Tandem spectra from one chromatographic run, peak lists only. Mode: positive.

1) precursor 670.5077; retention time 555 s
ions = {115.1112: 306, 173.1525: 645, 658.4717: 498, 658.9769: 333, 659.4725: 336, 666.9893: 8506, 667.4896: 10000, 667.9924: 4907, 668.4934: 1486, 668.9965: 477}

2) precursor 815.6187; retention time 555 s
ions = {115.1101: 387, 173.1534: 526, 185.1322: 224, 231.1966: 284, 811.6246: 245, 812.0920: 5259, 812.5940: 10000, 813.0959: 5591, 813.5943: 1438, 814.0980: 706}

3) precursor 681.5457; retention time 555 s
ions = {173.1505: 937, 365.1362: 2003, 366.1402: 1284, 656.5054: 1130, 677.9556: 1066, 678.4583: 1412, 678.5265: 10000, 679.0278: 9463, 679.5272: 4531, 680.0308: 1771}

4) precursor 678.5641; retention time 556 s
ions = {115.1118: 3249, 173.1540: 3122, 337.1068: 3504, 365.1371: 4174, 670.0161: 2548, 670.5178: 2421, 674.9763: 6914, 675.4770: 10000, 675.9805: 4810, 676.4731: 3696}

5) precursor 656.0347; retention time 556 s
ions = {115.1120: 4521, 117.0906: 3065, 173.1534: 10000, 231.1946: 5946, 233.1743: 4245, 269.7179: 5260, 289.2373: 2347, 298.7405: 4602, 301.2170: 2706, 327.7599: 2902}

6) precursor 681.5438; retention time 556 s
ions = {117.0905: 567, 173.1525: 988, 337.1031: 575, 365.1362: 1451, 677.9548: 486, 678.4518: 545, 678.5250: 10000, 679.0284: 8218, 679.5268: 4363, 680.0322: 1672}

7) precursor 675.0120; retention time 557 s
ions = {115.1117: 5398, 117.0912: 5133, 173.1542: 6733, 337.0979: 3733, 666.4609: 3733, 666.9631: 3599, 670.0203: 4867, 670.9703: 7400, 671.4708: 10000, 671.9703: 8400}

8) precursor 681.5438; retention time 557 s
ions = {115.1119: 430, 173.1515: 452, 365.1368: 469, 677.9568: 594, 678.4583: 582, 678.5253: 10000, 678.9557: 735, 679.0267: 7280, 679.5294: 3787, 680.0304: 1108}

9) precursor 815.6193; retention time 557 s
ions = {115.1108: 328, 173.1529: 512, 214.1517: 250, 231.1962: 272, 811.6182: 352, 812.0941: 5093, 812.5953: 10000, 813.0984: 5156, 813.5970: 2144, 814.0968: 656}

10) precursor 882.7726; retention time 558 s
ions = {145.1217: 10000, 146.1250: 1608, 217.1798: 4434, 289.2389: 8481, 361.2941: 2886, 433.3492: 1637, 649.5176: 1726, 669.4668: 2529, 865.6981: 4971, 866.7090: 1815}

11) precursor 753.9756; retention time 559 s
ions = {669.4655: 10000, 669.9646: 7817, 670.4705: 2473, 670.9669: 2128, 671.9863: 878, 675.4935: 745, 679.9654: 692, 751.5739: 745, 752.0709: 692, 752.2726: 665}

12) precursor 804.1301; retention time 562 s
ions = {115.1114: 3291, 117.0911: 3782, 173.1529: 10000, 175.1328: 2415, 231.1950: 2372, 233.1741: 2244, 801.1029: 7393, 801.6017: 8076, 802.1042: 5063, 802.6024: 2264}

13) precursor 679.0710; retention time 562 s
ions = {115.1111: 2576, 173.1537: 2750, 337.1061: 3711, 365.1355: 7904, 366.1356: 3405, 670.0099: 5544, 675.4725: 4888, 675.9742: 3930, 676.4675: 3142, 677.4524: 10000}

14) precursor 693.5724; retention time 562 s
ions = {101.0963: 3552, 115.1125: 6181, 117.0910: 6840, 173.1504: 6315, 175.1337: 4866, 231.1951: 3683, 233.1747: 10000, 250.2467: 3552, 685.0125: 7366, 691.4487: 3552}

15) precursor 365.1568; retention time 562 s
ions = {108.9660: 5833, 161.0777: 6110, 201.1588: 5557, 243.0986: 10000, 300.8728: 5557, 302.9732: 5833, 362.6950: 6667}

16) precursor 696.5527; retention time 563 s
ions = {115.0847: 756, 115.1107: 1118, 173.1514: 2598, 289.2416: 937, 669.4563: 906, 685.5226: 1691, 693.5284: 7644, 694.0332: 10000, 694.5318: 6615, 695.0317: 4261}

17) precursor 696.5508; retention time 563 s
ions = {115.1122: 959, 117.0909: 1083, 173.1543: 2092, 233.1726: 710, 269.7196: 623, 685.0128: 959, 693.5317: 10000, 694.0316: 9302, 694.5334: 3687, 695.0374: 2167}

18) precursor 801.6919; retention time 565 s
ions = {115.1121: 6700, 117.0912: 4532, 173.1542: 10000, 231.1976: 4780, 233.1753: 2463, 269.7162: 2463, 272.2013: 2956, 291.2113: 2612, 299.2389: 2021, 510.8889: 2315}

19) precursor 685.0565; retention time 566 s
ions = {115.1111: 4330, 173.1521: 10000, 231.1956: 7005, 233.1720: 4867, 234.1773: 3209, 289.2357: 3262, 298.7395: 6631, 327.7574: 3262, 683.1758: 3316, 683.5104: 2995}

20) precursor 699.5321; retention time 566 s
ions = {173.1541: 502, 231.1932: 390, 601.4222: 354, 687.4898: 349, 687.9993: 618, 696.0090: 7500, 696.5121: 10000, 697.0121: 6743, 697.5137: 2302, 698.0215: 663}

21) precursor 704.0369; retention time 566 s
ions = {115.1136: 2335, 365.1357: 10000, 366.1421: 3354, 676.4958: 1797, 695.4855: 1616, 699.9808: 3652, 700.4951: 2576, 701.2004: 2096, 701.2445: 1616, 702.5189: 2156}

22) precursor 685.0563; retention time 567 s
ions = {115.1113: 2300, 117.0906: 4642, 173.1537: 10000, 231.1956: 3588, 233.1731: 3018, 269.7178: 4493, 270.2229: 2427, 298.7406: 2215, 327.7617: 2785, 356.7822: 2785}

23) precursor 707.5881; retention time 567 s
ions = {115.1110: 1716, 117.0879: 2704, 233.1783: 1803, 365.1357: 10000, 366.1406: 2618, 703.9972: 7465, 704.4965: 5150, 704.9931: 4376, 705.5091: 1846, 706.0028: 1931}

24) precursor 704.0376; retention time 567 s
ions = {115.1112: 3891, 173.1532: 5343, 365.1356: 10000, 366.1442: 2976, 695.4722: 2900, 699.0285: 2824, 699.9923: 6792, 700.4952: 6334, 700.9929: 5114, 701.5334: 3815}

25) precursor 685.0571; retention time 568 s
ions = {115.1119: 6960, 117.0908: 3020, 173.1532: 10000, 175.1324: 3094, 231.1958: 6795, 233.1753: 3590, 269.7205: 4216, 298.7403: 4347, 327.7632: 3776, 356.7808: 4197}

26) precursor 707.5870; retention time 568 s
ions = {115.1115: 2057, 173.1528: 4008, 365.1340: 6883, 366.1331: 2270, 699.0293: 3193, 703.9950: 6528, 704.5001: 10000, 705.0012: 6347, 705.4965: 3723, 705.9993: 2093}

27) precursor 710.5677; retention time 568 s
ions = {117.0913: 975, 173.1526: 1616, 365.1347: 1738, 366.1417: 884, 706.9736: 1219, 707.4780: 1708, 707.5482: 9712, 708.0499: 10000, 708.5505: 5566, 709.0518: 2012}

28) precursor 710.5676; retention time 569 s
ions = {117.0914: 869, 365.1372: 1155, 699.5265: 592, 706.9732: 1910, 707.4805: 1184, 707.5490: 10000, 707.9725: 965, 708.0504: 8003, 708.5530: 4595, 709.0549: 2350}

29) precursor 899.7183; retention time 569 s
ions = {173.1540: 1630, 174.1599: 1265, 231.1964: 2388, 698.4866: 1742, 698.9796: 1910, 815.5704: 1349, 896.6822: 6631, 897.1807: 10000, 897.6823: 4495, 898.1782: 4185}

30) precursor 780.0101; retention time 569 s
ions = {187.0734: 583, 211.0919: 607, 365.1536: 583, 696.0144: 1116, 696.5111: 801, 698.2370: 607, 698.4891: 4758, 698.9880: 10000, 699.4923: 3835, 700.0012: 850}

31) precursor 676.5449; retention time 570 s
ions = {115.1122: 4160, 117.0889: 2935, 173.1535: 10000, 175.1328: 5869, 231.1958: 5747, 232.2001: 2507, 233.1753: 3088, 291.2165: 2935, 337.1073: 2324, 365.1389: 4587}

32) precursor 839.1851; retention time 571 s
ions = {117.0921: 5000, 173.1562: 5203, 175.1335: 4489, 231.1945: 4591, 298.7357: 2856, 679.4575: 3162, 698.4799: 10000, 698.9962: 5406, 699.4843: 4895, 836.5921: 5000}

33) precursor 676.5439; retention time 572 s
ions = {115.1117: 3694, 173.1541: 10000, 175.1330: 2585, 231.1953: 5908, 233.1747: 3040, 289.2370: 2245, 291.2160: 2386, 337.1050: 3210, 365.1354: 3977, 407.2990: 2443}

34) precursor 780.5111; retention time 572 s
ions = {696.0070: 3457, 696.5139: 2686, 696.9971: 1543, 697.5239: 914, 698.4856: 9688, 698.7034: 829, 698.9860: 10000, 699.4873: 5200, 699.9916: 3030, 778.0453: 1343}

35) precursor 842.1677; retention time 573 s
ions = {115.1094: 1397, 173.1540: 1810, 174.1564: 1714, 481.3954: 1270, 698.4680: 1587, 698.9939: 1270, 838.6359: 8637, 839.1379: 10000, 839.6385: 4572, 840.1409: 3015}

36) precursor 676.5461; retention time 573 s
ions = {115.1116: 6465, 117.0896: 5381, 173.1522: 10000, 174.1567: 4177, 175.1327: 4377, 231.1958: 6265, 233.1741: 2971, 291.2152: 5620, 337.1035: 3093, 365.1357: 4338}

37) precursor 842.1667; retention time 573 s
ions = {115.1115: 848, 117.0909: 1239, 173.1514: 1913, 231.1959: 1000, 698.9783: 1500, 838.6335: 7324, 839.1353: 10000, 839.6304: 6890, 840.1446: 2305, 840.6451: 1305}

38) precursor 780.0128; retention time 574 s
ions = {308.2386: 736, 324.3000: 1104, 696.0065: 3345, 696.5070: 1626, 697.0016: 1442, 698.4842: 10000, 698.9903: 8560, 699.4894: 2729, 699.9899: 1411, 740.9641: 1013}

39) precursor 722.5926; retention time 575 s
ions = {115.1101: 7225, 270.2241: 4445, 284.2619: 4445, 464.5187: 4632, 601.2937: 4445, 711.0173: 4445, 714.0382: 10000, 715.5412: 4632, 720.2089: 7038, 720.6783: 4816}

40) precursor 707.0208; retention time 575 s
ions = {115.1081: 1841, 173.1538: 1587, 231.1950: 1396, 365.1333: 5903, 366.1392: 2603, 607.3884: 1428, 703.9958: 9111, 704.4957: 10000, 705.0012: 4729, 705.4933: 3364}

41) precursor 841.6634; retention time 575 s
ions = {115.1108: 1372, 117.0906: 399, 173.1545: 1232, 185.1324: 441, 231.1957: 1071, 233.1739: 609, 838.6370: 8770, 839.1384: 10000, 839.6404: 5747, 840.1403: 2844}

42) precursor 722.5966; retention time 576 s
ions = {117.0897: 7942, 157.1283: 4413, 173.1529: 10000, 175.1292: 7351, 292.2965: 4264, 327.7647: 3529, 487.3304: 4707, 715.0371: 4118, 720.2108: 4707, 720.5460: 3822}

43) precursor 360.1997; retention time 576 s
ions = {105.0329: 5127, 107.9664: 1782, 149.0603: 613, 151.0941: 613, 158.9604: 529, 163.0747: 10000, 164.0788: 696, 177.1604: 613, 309.2102: 557, 344.1658: 529}

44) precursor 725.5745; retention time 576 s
ions = {117.0903: 1876, 173.1527: 1277, 714.0266: 839, 714.5425: 739, 722.2095: 798, 722.5536: 10000, 723.0511: 7085, 723.2049: 778, 723.5579: 3792, 724.0554: 1317}

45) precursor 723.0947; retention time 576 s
ions = {115.1118: 10000, 117.0914: 7745, 173.1540: 7058, 175.1329: 8431, 233.1795: 4117, 714.0392: 6960, 714.5474: 3431, 715.5513: 3825, 720.8774: 3431, 721.5494: 6471}

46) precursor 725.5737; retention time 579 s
ions = {115.1108: 705, 117.0906: 682, 173.1538: 1594, 231.1972: 373, 714.0409: 408, 714.5394: 504, 722.5530: 9531, 723.0547: 10000, 723.5560: 5635, 724.0558: 2368}

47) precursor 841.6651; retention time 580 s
ions = {115.1112: 1105, 117.0911: 574, 173.1534: 1886, 175.1335: 320, 231.1950: 986, 233.1756: 706, 838.6371: 10000, 839.1384: 8711, 839.6378: 6704, 840.1427: 2510}

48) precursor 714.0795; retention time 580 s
ions = {115.1104: 3687, 117.0901: 3272, 173.1540: 10000, 231.1931: 7790, 233.1745: 3732, 269.7195: 5529, 289.2342: 2304, 347.2792: 3179, 356.7845: 2674, 414.8241: 3042}

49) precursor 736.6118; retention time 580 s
ions = {115.1082: 3234, 175.1330: 3627, 280.1813: 2548, 337.0987: 4017, 698.9878: 3234, 733.0189: 8135, 733.5237: 10000, 734.0226: 9113, 734.5121: 7253, 735.0291: 3332}

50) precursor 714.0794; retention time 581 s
ions = {115.1111: 5501, 117.0909: 4534, 173.1523: 10000, 231.1964: 5773, 233.1731: 4068, 269.7190: 4729, 270.2194: 2984, 289.2390: 3487, 298.7408: 4767, 327.7601: 6082}

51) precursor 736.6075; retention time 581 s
ions = {117.0902: 2629, 173.1550: 3849, 174.1617: 1643, 233.1734: 1784, 729.0496: 1691, 733.0180: 4882, 733.5165: 10000, 734.0197: 7793, 734.5170: 3709, 735.0216: 2206}

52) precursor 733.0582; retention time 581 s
ions = {115.1139: 3422, 173.1537: 3623, 290.2368: 1678, 459.3318: 2013, 727.9977: 2818, 729.0137: 10000, 729.5168: 5973, 730.0178: 2147, 730.5438: 3960, 731.2414: 2885}

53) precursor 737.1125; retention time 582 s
ions = {115.1124: 1081, 117.0911: 1514, 173.1525: 946, 733.0195: 2487, 733.5242: 3190, 734.0175: 3891, 734.2129: 1135, 734.5164: 3000, 735.0170: 1486, 735.4923: 10000}

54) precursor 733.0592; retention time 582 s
ions = {115.1095: 2172, 173.1512: 4161, 231.1911: 1674, 728.5136: 3575, 729.0092: 7237, 729.5150: 10000, 730.0167: 2851, 730.5224: 3393, 730.5655: 1764, 731.2437: 1945}

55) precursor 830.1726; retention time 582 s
ions = {115.1116: 4507, 173.1535: 10000, 175.1349: 4147, 231.1947: 5948, 233.1732: 3695, 269.7142: 3425, 291.2169: 3425, 510.9015: 3425, 618.4630: 3783, 824.9497: 3515}

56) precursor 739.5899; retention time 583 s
ions = {115.1115: 641, 117.0907: 671, 735.4922: 692, 735.9936: 2004, 736.4987: 1587, 736.5693: 10000, 736.9930: 977, 737.0688: 7344, 737.5728: 3560, 738.0712: 2228}

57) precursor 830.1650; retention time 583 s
ions = {115.1108: 3743, 117.0911: 3948, 173.1541: 10000, 233.1773: 5102, 272.1989: 3265, 289.2367: 4287, 299.2356: 2993, 327.7687: 3674, 727.5078: 2858, 728.5024: 2721}

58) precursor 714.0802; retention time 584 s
ions = {115.1120: 5077, 173.1538: 10000, 174.1566: 2424, 175.1326: 2652, 231.1956: 6438, 233.1753: 3075, 269.7198: 4184, 289.2366: 3142, 298.7402: 4947, 327.7603: 2663}

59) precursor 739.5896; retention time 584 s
ions = {173.1535: 818, 729.0576: 611, 735.4974: 705, 735.9959: 1450, 736.4990: 1410, 736.5706: 10000, 736.9973: 964, 737.0698: 9502, 737.5726: 5957, 738.0715: 1450}

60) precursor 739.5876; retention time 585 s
ions = {173.1527: 629, 735.4915: 577, 735.9978: 814, 736.4948: 1383, 736.5697: 10000, 737.0001: 732, 737.0678: 7021, 737.4963: 555, 737.5718: 3669, 738.0748: 2145}

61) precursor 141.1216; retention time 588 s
ions = {112.0864: 10000, 113.0918: 2030, 115.9673: 1574, 118.9732: 1066}

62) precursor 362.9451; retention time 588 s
ions = {105.0335: 9849, 107.9672: 5522, 127.0739: 4180, 129.9883: 3284, 158.9606: 3135, 163.0740: 10000, 192.9438: 2986, 226.9489: 3433, 243.1041: 3284, 347.0225: 3582}

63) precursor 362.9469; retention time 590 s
ions = {105.0345: 3394, 141.1151: 2322, 158.9631: 1875, 163.0755: 10000, 164.0777: 3215, 184.8877: 1875, 192.9431: 1697, 206.8723: 1786, 226.9535: 1161, 361.2390: 1786}

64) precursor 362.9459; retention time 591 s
ions = {105.0344: 10000, 133.0848: 2666, 158.9610: 2800, 163.0764: 9600, 164.0806: 5068, 184.8855: 1866, 226.9474: 3601, 291.9737: 2800, 360.1027: 2534}

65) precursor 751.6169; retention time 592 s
ions = {117.0891: 5217, 173.1558: 8478, 175.1394: 9565, 177.1075: 5217, 226.9527: 5000, 231.1938: 7609, 269.7171: 10000, 270.7085: 6957, 661.7159: 5000, 702.2612: 5217}

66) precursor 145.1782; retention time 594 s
ions = {98.9589: 694, 100.1123: 10000, 101.1172: 1514, 103.9550: 3027, 121.9658: 3438, 122.9638: 978, 123.9668: 1104, 126.9638: 1199, 127.0852: 851, 131.9603: 1577}

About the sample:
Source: Homo sapiens
Acquired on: maXis
Material: skin swab
Data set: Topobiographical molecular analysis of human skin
